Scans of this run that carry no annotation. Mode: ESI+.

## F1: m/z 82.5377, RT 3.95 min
80.0349 100
80.0581 29

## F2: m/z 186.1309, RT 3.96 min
89.0423 4
93.0371 22
95.0164 12
107.0525 9
121.0684 5
127.0938 14
145.1042 33
163.1147 100
181.1254 3

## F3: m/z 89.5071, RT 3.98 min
87.0046 100

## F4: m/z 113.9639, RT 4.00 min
90.9482 100
91.0014 8
96.0809 5
108.9586 5
113.9639 59

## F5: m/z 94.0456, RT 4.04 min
80.0349 32
82.0143 100
91.0016 6
92.0001 13

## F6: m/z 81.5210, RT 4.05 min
81.0176 67
81.0455 4
81.0704 100

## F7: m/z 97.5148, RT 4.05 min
81.0362 3
86.0070 100
88.9527 8
90.9483 7

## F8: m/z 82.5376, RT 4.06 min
80.0350 100

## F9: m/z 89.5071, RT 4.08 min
87.0046 100

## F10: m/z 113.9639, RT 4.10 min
90.9482 100
91.0015 5
91.0580 4
96.0811 5
108.9585 7
113.9639 54

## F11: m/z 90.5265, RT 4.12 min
84.9457 10
87.0045 7
88.0047 100
88.0236 63

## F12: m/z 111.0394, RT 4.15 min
87.0045 14
88.0047 100
93.0702 6
97.0099 39

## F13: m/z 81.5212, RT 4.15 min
81.0176 81
81.0451 5
81.0705 100

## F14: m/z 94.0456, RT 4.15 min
80.0350 29
80.9458 4
82.0143 100
92.0001 5

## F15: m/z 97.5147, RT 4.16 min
86.0070 100
88.9528 8
90.9480 4

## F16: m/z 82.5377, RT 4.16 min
80.0350 100
80.0582 13

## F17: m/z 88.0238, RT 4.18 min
85.0074 15
86.0075 76
88.0221 100

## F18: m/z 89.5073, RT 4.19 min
87.0045 100

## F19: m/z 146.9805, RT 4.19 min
91.0547 3
105.0700 4
105.9541 13
119.0856 4
123.9645 100
124.0151 10

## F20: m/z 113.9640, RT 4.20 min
90.9481 100
91.0017 4
96.0812 9
108.9585 5
113.9639 66

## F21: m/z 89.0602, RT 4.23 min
87.0045 100

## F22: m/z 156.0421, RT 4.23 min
90.9480 5
110.1051 3
113.9639 15
114.9656 14
130.0632 5
131.9740 3
132.9789 4
138.0560 3
156.0420 100

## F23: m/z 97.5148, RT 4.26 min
86.0071 100
88.9527 16
90.9486 5
95.0121 7

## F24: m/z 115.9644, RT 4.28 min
88.0763 22
92.9486 53
92.9995 19
93.0372 100
102.0924 9
115.9642 62

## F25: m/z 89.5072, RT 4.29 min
87.0045 100

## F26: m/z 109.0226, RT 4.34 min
81.0704 37
86.0070 100

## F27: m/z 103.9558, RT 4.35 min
81.0148 14
97.0080 100
99.0037 13

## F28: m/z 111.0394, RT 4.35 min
87.0045 11
88.0047 100
93.0703 7
97.0099 29

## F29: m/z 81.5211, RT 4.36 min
81.0176 80
81.0456 10
81.0705 100

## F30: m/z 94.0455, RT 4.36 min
80.0350 38
80.9457 4
82.0144 100
83.0149 4
91.0017 4
92.0001 4

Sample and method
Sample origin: Streptomyces albus
MS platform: Q Exactive
Study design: Streptomyces albus J1074 was grown on ISP2 agar for 6 days and extracted with butanol and methanol. An uninoculated ISP2 agar extract serves as the medium blank for metabolite profiling.
Preparation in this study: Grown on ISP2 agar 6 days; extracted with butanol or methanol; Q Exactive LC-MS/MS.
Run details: time: 6 days; medium: ISP2 agar; strain: J1074
Study: Streptomyces albus J1074
